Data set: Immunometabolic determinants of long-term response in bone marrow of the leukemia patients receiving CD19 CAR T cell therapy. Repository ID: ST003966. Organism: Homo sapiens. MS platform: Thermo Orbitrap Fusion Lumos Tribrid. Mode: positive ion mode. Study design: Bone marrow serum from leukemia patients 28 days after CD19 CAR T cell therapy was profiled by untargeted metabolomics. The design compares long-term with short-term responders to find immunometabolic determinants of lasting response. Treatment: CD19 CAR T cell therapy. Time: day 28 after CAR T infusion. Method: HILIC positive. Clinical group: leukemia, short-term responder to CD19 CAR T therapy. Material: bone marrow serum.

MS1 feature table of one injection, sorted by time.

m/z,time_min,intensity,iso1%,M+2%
273.1364,6.90,4.9e5,-,-
514.8723,6.90,3.9e5,-,-
470.8057,6.90,3.1e5,-,-
612.8491,6.90,2.1e5,-,-
83.7237,6.90,1.8e5,-,-
318.9184,6.91,1.5e6,-,-
416.8956,6.91,8.3e5,-,-
372.8292,6.91,7.0e5,-,-
317.9238,6.92,5.0e5,-,-
224.0684,6.92,4.5e5,-,-
233.9931,6.92,2.3e5,-,-
178.8734,6.93,1.1e6,-,-
186.1125,6.93,7.7e5,-,-
220.9415,6.93,7.6e5,-,-
392.9063,6.93,6.5e5,-,-
312.9023,6.93,4.2e5,-,-
219.9468,6.93,2.0e5,-,-
314.8980,6.93,1.9e5,-,-
132.0210,6.94,4.9e5,-,-
300.9465,6.94,4.2e5,-,-
316.0946,6.94,3.1e5,-,-
424.2825,6.94,2.8e5,-,-
332.0895,6.94,2.8e5,-,-
237.9879,6.94,1.8e5,-,-
140.0017,6.95,7.1e5,-,-
189.0524,6.95,3.9e5,-,-
196.1081,6.95,3.0e5,-,-
94.0651,6.95,2.8e5,-,-
343.2244,6.95,2.6e5,-,-
120.9662,6.95,2.1e5,-,-
160.0369,6.96,1.1e6,-,-
233.0788,6.96,1.0e6,-,-
124.0869,6.96,4.2e5,9,-
323.9472,6.96,3.6e5,-,-
277.1048,6.96,3.4e5,-,-
100.0869,6.96,2.1e5,-,-
251.1367,6.96,1.9e5,-,-
196.9523,6.96,1.7e5,-,-
225.9702,6.97,1.8e6,5,15
133.0317,6.97,1.3e6,7,5
74.0964,6.97,1.1e6,-,-
202.9693,6.97,2.3e5,-,-
132.1019,6.98,9.9e5,-,-
167.0894,6.98,1.9e5,-,-
166.0861,6.98,1.9e5,-,-
102.0372,6.99,1.3e6,5,4
140.0018,6.99,1.0e6,-,-
209.9961,6.99,7.6e5,-,-
104.1070,6.99,4.5e5,-,-
104.0528,6.99,4.2e5,-,-
89.0345,6.99,3.7e5,-,-
244.1115,6.99,2.9e5,-,-
139.1228,6.99,2.6e5,-,-
279.0931,7.00,3.9e5,-,-
102.0549,7.00,1.8e5,-,-
146.0812,7.00,1.0e6,7,-
88.0756,7.00,3.9e5,-,-
194.8547,7.00,3.5e5,-,-
139.9146,7.00,2.3e5,-,-
195.0530,7.01,1.9e6,8,9
150.0774,7.01,7.8e5,-,-
160.9012,7.01,4.6e5,-,-
265.1769,7.01,2.4e5,-,-
198.0695,7.02,1.4e6,9,6
124.0869,7.02,5.9e5,-,-
116.0818,7.02,2.9e5,-,-
286.1286,7.03,1.1e6,16,-
179.0791,7.03,1.1e6,6,-
215.0961,7.03,4.7e5,-,-
262.1649,7.04,1.8e6,13,-
140.0016,7.04,1.2e6,5,-
125.1073,7.04,8.6e5,9,-
247.1663,7.04,5.0e5,-,-
118.1225,7.04,4.6e5,-,-
278.1384,7.04,3.7e5,-,-
399.2502,7.04,3.2e5,24,-
122.0811,7.04,2.8e5,-,-
236.1837,7.05,1.4e6,9,-
74.0963,7.05,1.3e6,-,-
265.1625,7.05,1.3e6,10,-
130.1589,7.05,3.4e5,-,-
149.0959,7.05,2.3e5,-,-
291.2528,7.05,2.1e5,-,-
377.1660,7.05,1.9e5,-,-
116.0816,7.06,7.6e5,-,-
124.0866,7.06,5.9e5,-,-
230.1247,7.06,3.2e5,-,-
112.8954,7.07,9.3e5,-,-
99.0550,7.07,5.5e5,-,-
157.9743,7.07,3.5e5,-,-
148.0965,7.07,3.0e5,-,-
221.9563,7.07,1.7e5,-,-
138.0546,7.08,1.1e6,-,-
83.0602,7.08,8.9e5,-,-
104.9921,7.08,4.0e5,-,-
144.9272,7.08,2.1e5,-,-
199.0011,7.09,1.5e6,-,-
200.9966,7.09,6.6e5,-,-
116.0815,7.09,6.6e5,-,-
139.9877,7.09,2.8e5,-,-
199.1188,7.09,2.3e5,-,-
216.8365,7.09,1.9e5,-,-
187.1440,7.09,1.8e5,-,-
181.0283,7.10,8.2e5,-,-
532.2506,7.10,4.8e5,-,-
183.0050,7.10,4.6e5,-,-
180.9783,7.10,2.0e5,-,-
202.1801,7.10,1.8e5,-,-
205.1205,7.11,1.7e6,-,-
144.1015,7.11,1.3e6,9,-
167.0309,7.11,9.5e5,-,-
217.1043,7.11,6.1e5,-,-
145.0491,7.11,6.0e5,-,-
205.9819,7.11,2.6e5,-,-
100.1118,7.11,2.1e5,-,-
84.0806,7.11,2.0e5,-,-
198.0524,7.12,7.2e5,-,-
178.2882,7.12,3.3e5,-,-
96.9216,7.12,3.2e5,-,-
203.7214,7.12,1.9e5,-,-
175.0010,7.12,1.9e5,-,-
320.0629,7.12,1.7e5,-,-
239.1487,7.15,2.8e5,-,-
228.0861,7.15,2.6e5,-,-
96.0442,7.15,2.2e5,-,-
168.1128,7.16,1.1e6,9,-
85.0278,7.16,1.1e6,-,-
176.1278,7.16,6.1e5,-,-
200.0230,7.16,3.4e5,-,-
252.0194,7.16,3.2e5,-,-
97.0759,7.16,3.1e5,-,-
144.9820,7.16,3.0e5,-,-
106.0861,7.17,1.7e6,6,-
182.0786,7.17,1.3e6,-,-
125.1071,7.17,8.5e5,-,-
241.1544,7.17,7.6e5,12,-
205.0678,7.17,6.6e5,-,-
225.2072,7.17,5.1e5,19,-
153.0894,7.17,2.5e5,-,-
210.9927,7.17,2.3e5,-,-
120.0806,7.17,1.8e5,-,-
122.0810,7.18,1.0e6,-,-
91.0501,7.18,4.0e5,-,-
537.8779,7.18,3.7e5,-,-
215.1388,7.18,2.2e5,-,-
173.0783,7.18,2.0e5,-,-
151.0964,7.19,5.7e5,-,-
95.0602,7.19,4.9e5,-,-
174.1236,7.19,3.8e5,-,-
194.1173,7.19,3.1e5,-,-
190.0084,7.19,2.8e5,-,-
554.9043,7.19,2.6e5,25,-
158.0123,7.19,2.1e5,-,-
308.2793,7.19,1.7e5,-,-
195.1225,7.20,1.4e6,10,-
112.0868,7.20,1.0e6,-,-
81.1340,7.20,4.2e5,-,-
305.1278,7.20,2.8e5,-,-
327.1096,7.20,2.1e5,-,-
140.0018,7.21,1.6e6,5,-
130.0861,7.21,6.6e5,-,-
279.0385,7.21,6.0e5,-,-
162.9067,7.21,3.2e5,-,-
186.1124,7.22,6.5e5,-,-
74.0236,7.22,5.7e5,-,-
126.1305,7.22,4.8e5,-,-
295.0956,7.22,2.4e5,-,-
294.1336,7.22,2.1e5,-,-
234.0271,7.22,1.9e5,-,-
114.0661,7.23,2.9e5,-,-
198.0972,7.23,2.3e5,-,-
290.0757,7.23,2.3e5,-,-
307.1856,7.23,2.2e5,-,-
218.0924,7.23,2.1e5,-,-
244.0725,7.23,1.8e5,-,-
125.1302,7.24,1.7e6,-,-
196.0231,7.24,9.7e5,-,-
146.0811,7.24,9.6e5,-,-
242.0773,7.24,4.9e5,-,-
162.0760,7.24,4.2e5,-,-
306.2000,7.24,3.8e5,-,-
81.1279,7.24,2.1e5,-,-
279.9743,7.24,1.9e5,-,-
237.0869,7.24,1.9e5,-,-
79.1247,7.25,1.1e6,-,-
360.1123,7.25,5.9e5,-,-
98.0349,7.25,5.6e5,-,-
127.1335,7.25,3.0e5,-,-
244.0792,7.25,3.0e5,-,-
83.0683,7.25,2.9e5,-,-
337.1090,7.25,2.4e5,-,-
329.1672,7.25,1.8e5,-,-
182.0812,7.26,1.4e6,-,-
136.0756,7.26,3.5e5,-,-
165.0546,7.26,3.3e5,-,-
187.1440,7.26,2.9e5,-,-
140.0682,7.27,2.9e5,-,-
471.1514,7.27,1.1e6,-,-
226.9881,7.27,4.5e5,-,-
313.2350,7.27,3.4e5,-,-
284.9724,7.28,8.3e5,-,-
390.0512,7.28,7.4e5,-,-
308.0484,7.28,6.4e5,-,-
292.9600,7.28,5.3e5,-,-
128.9534,7.28,5.2e5,-,-
366.0370,7.29,1.5e6,-,-
141.9988,7.29,1.3e6,-,-
104.9873,7.29,1.3e6,-,-
448.0405,7.29,8.0e5,-,-
115.0614,7.29,5.6e5,-,-
70.0651,7.29,4.9e5,-,-
80.9477,7.29,3.2e5,-,-
244.9539,7.30,1.6e6,-,-
652.0525,7.30,1.4e6,-,-
734.0548,7.30,6.9e5,-,-
269.0351,7.31,1.4e6,-,-
105.0004,7.31,6.6e5,-,-
106.9965,7.32,1.2e6,-,-
269.0256,7.33,1.9e6,-,-
268.9665,7.33,1.8e6,-,-
351.0342,7.33,1.2e6,-,-
257.1628,7.33,1.0e6,-,-
187.0115,7.33,9.8e5,-,-
418.9892,7.33,9.3e5,-,-
186.9768,7.33,8.8e5,-,-
283.0140,7.33,8.0e5,-,-
104.9850,7.33,6.6e5,-,-
75.4458,7.33,5.5e5,-,-
436.0121,7.34,1.1e6,-,-
518.0143,7.34,8.2e5,-,-
249.9924,7.35,1.5e6,-,-
87.7513,7.35,7.9e5,-,-
679.5154,7.35,7.8e5,-,-
146.0190,7.35,3.9e5,-,-
720.0152,7.36,1.5e6,-,-
638.0129,7.36,1.4e6,41,-
108.2505,7.36,8.4e5,-,-
336.9858,7.36,7.5e5,-,-
497.9982,7.37,1.5e6,-,-
87.7497,7.37,8.3e5,-,-
108.2525,7.37,6.9e5,-,-
126.0219,7.38,1.8e6,-,-
148.0040,7.38,1.4e6,-,-
269.0301,7.39,1.2e6,-,-
116.9923,7.40,7.7e5,-,-
187.0136,7.40,7.2e5,-,-
162.1124,7.42,6.2e5,-,-
242.0375,7.43,3.9e5,-,-
392.0167,7.43,3.2e5,-,-
488.0469,7.43,2.9e5,-,-
638.9980,7.43,2.5e5,-,-
228.0216,7.43,2.4e5,-,-
79.1247,7.43,2.3e5,-,-
128.9535,7.43,9.2e5,-,-
366.9753,7.43,5.5e5,-,-
580.1154,7.43,5.4e5,-,-
463.0155,7.43,2.7e5,-,-
292.9600,7.44,1.0e6,-,-
584.0291,7.44,8.7e5,-,-
374.9627,7.44,6.7e5,-,-
556.9951,7.44,5.6e5,-,-
277.9988,7.44,5.4e5,-,-
226.9880,7.44,5.0e5,-,-
406.0435,7.44,4.2e5,-,-
335.1100,7.44,4.0e5,-,-
326.9573,7.44,3.9e5,-,-
246.9509,7.44,3.7e5,-,-
490.9640,7.44,3.6e5,-,-
408.0591,7.44,3.4e5,-,-
171.1037,7.44,2.2e5,-,-
502.0260,7.45,1.6e6,-,-
98.0576,7.45,8.2e5,-,-
408.9602,7.45,5.5e5,-,-
195.9957,7.45,5.2e5,-,-
666.0316,7.45,3.9e5,-,-
72.0808,7.45,3.6e5,-,-
180.0492,7.45,2.8e5,-,-
158.0672,7.45,2.2e5,-,-
81.1344,7.45,1.9e5,-,-
599.0191,7.46,1.7e6,-,-
681.0214,7.46,7.9e5,-,-
318.0473,7.47,8.2e5,-,-
601.0287,7.47,5.6e5,-,-
683.0305,7.47,2.4e5,-,-
603.0388,7.47,2.0e5,-,-
519.0256,7.48,1.3e6,23,-
166.0167,7.48,8.0e5,-,-
76.0757,7.48,7.1e5,-,-
332.0324,7.48,6.1e5,-,-
241.1548,7.48,5.0e5,-,-
204.1230,7.48,4.9e5,-,-
162.9978,7.49,9.7e5,-,-
184.9800,7.49,7.8e5,-,-
266.9831,7.49,4.7e5,-,-
284.0198,7.49,3.3e5,-,-
336.1158,7.49,2.9e5,-,-
348.9861,7.49,2.5e5,-,-
518.0192,7.50,6.2e5,-,-
262.0382,7.50,5.0e5,-,-
228.9973,7.50,2.1e5,-,-
246.9634,7.50,2.0e5,-,-
178.2899,7.51,9.7e5,-,-
250.1778,7.51,4.7e5,-,-
316.1157,7.51,3.2e5,-,-
679.0131,7.52,1.9e6,-,-
416.1097,7.52,6.4e5,-,-
326.0563,7.52,6.0e5,-,-
194.1174,7.52,5.8e5,-,-
140.0682,7.52,5.2e5,-,-
277.0892,7.52,4.8e5,-,-
456.9658,7.52,4.8e5,-,-
179.0792,7.52,3.3e5,-,-
297.9887,7.52,2.7e5,-,-
538.9688,7.52,2.4e5,-,-
762.0196,7.52,1.9e5,-,-
271.0019,7.53,1.6e6,-,-
284.9725,7.53,1.3e6,-,-
292.9599,7.53,1.0e6,-,-
104.9971,7.53,7.6e5,-,-
186.0504,7.53,5.3e5,-,-
498.1124,7.53,4.8e5,-,-
556.9952,7.53,4.2e5,-,-
350.0563,7.53,3.8e5,-,-
350.9811,7.53,3.7e5,-,-
448.9785,7.53,3.6e5,-,-
165.0134,7.53,3.2e5,-,-
580.1155,7.53,2.9e5,-,-
488.0468,7.53,2.2e5,-,-
280.1882,7.53,1.8e5,-,-
374.9625,7.54,6.4e5,-,-
408.9600,7.54,4.3e5,-,-
142.0863,7.54,3.4e5,-,-
490.9630,7.54,3.1e5,-,-
408.3084,7.54,3.1e5,-,-
638.9989,7.54,2.4e5,-,-
288.1210,7.54,2.2e5,-,-
268.0537,7.54,2.0e5,-,-
244.9541,7.55,1.1e6,-,-
74.0964,7.55,5.5e5,-,-
202.9693,7.55,5.4e5,-,-
268.9668,7.55,3.2e5,-,-
476.0465,7.56,2.0e6,12,22
558.0494,7.56,1.2e6,17,-
188.0681,7.56,8.0e5,-,-
166.0862,7.56,6.3e5,-,-
246.9511,7.56,4.3e5,-,-
640.0524,7.56,4.2e5,-,-
230.0377,7.57,1.7e6,-,-
172.0345,7.57,4.8e5,-,-
187.0453,7.57,4.7e5,-,-
165.0634,7.57,3.6e5,-,-
143.0815,7.57,3.3e5,-,-
336.0406,7.57,3.1e5,-,-
104.0707,7.58,1.4e6,-,-
252.0778,7.58,9.0e5,-,-
292.0685,7.58,5.3e5,-,-
230.0960,7.58,5.2e5,-,-
436.0170,7.58,4.4e5,-,-
128.0706,7.58,3.3e5,-,-
171.1492,7.58,2.0e5,-,-
274.0598,7.58,1.8e5,-,-
249.0261,7.59,8.5e5,-,-
437.0231,7.59,8.4e5,-,-
166.0167,7.59,3.5e5,-,-
246.9635,7.59,2.8e5,-,-
288.1014,7.59,2.0e5,-,-
329.0135,7.60,1.4e6,-,-
307.0317,7.60,9.0e5,-,-
348.9859,7.61,9.3e5,-,-
430.9889,7.61,5.4e5,-,-
512.9910,7.61,1.7e5,-,-
104.9968,7.62,4.0e5,-,-
421.2328,7.62,2.8e5,-,-
349.0918,7.62,1.9e6,13,5
244.9541,7.62,9.5e5,-,-
371.0735,7.62,8.3e5,-,-
178.2897,7.62,6.5e5,-,-
374.9626,7.62,5.0e5,-,-
289.0707,7.62,4.6e5,-,-
311.0092,7.62,4.2e5,-,-
184.0904,7.62,3.8e5,-,-
229.9973,7.62,3.6e5,-,-
282.9778,7.62,3.5e5,-,-
300.1208,7.62,3.1e5,23,-
283.0627,7.62,2.9e5,-,-
192.0566,7.62,2.1e5,-,-
252.1571,7.62,1.9e5,-,-
245.1068,7.63,1.6e6,13,-
263.1369,7.63,4.6e5,-,-
147.0028,7.63,2.7e5,-,-
187.0089,7.63,1.9e5,-,-
180.0203,7.63,1.7e5,-,-
280.9543,7.63,1.7e5,-,-
271.0024,7.64,7.8e5,-,-
176.1282,7.64,7.8e5,-,-
344.9845,7.64,5.6e5,-,-
198.1101,7.64,5.1e5,-,-
170.0246,7.64,2.5e5,-,-
148.0427,7.64,2.1e5,-,-
313.2351,7.65,7.5e5,-,-
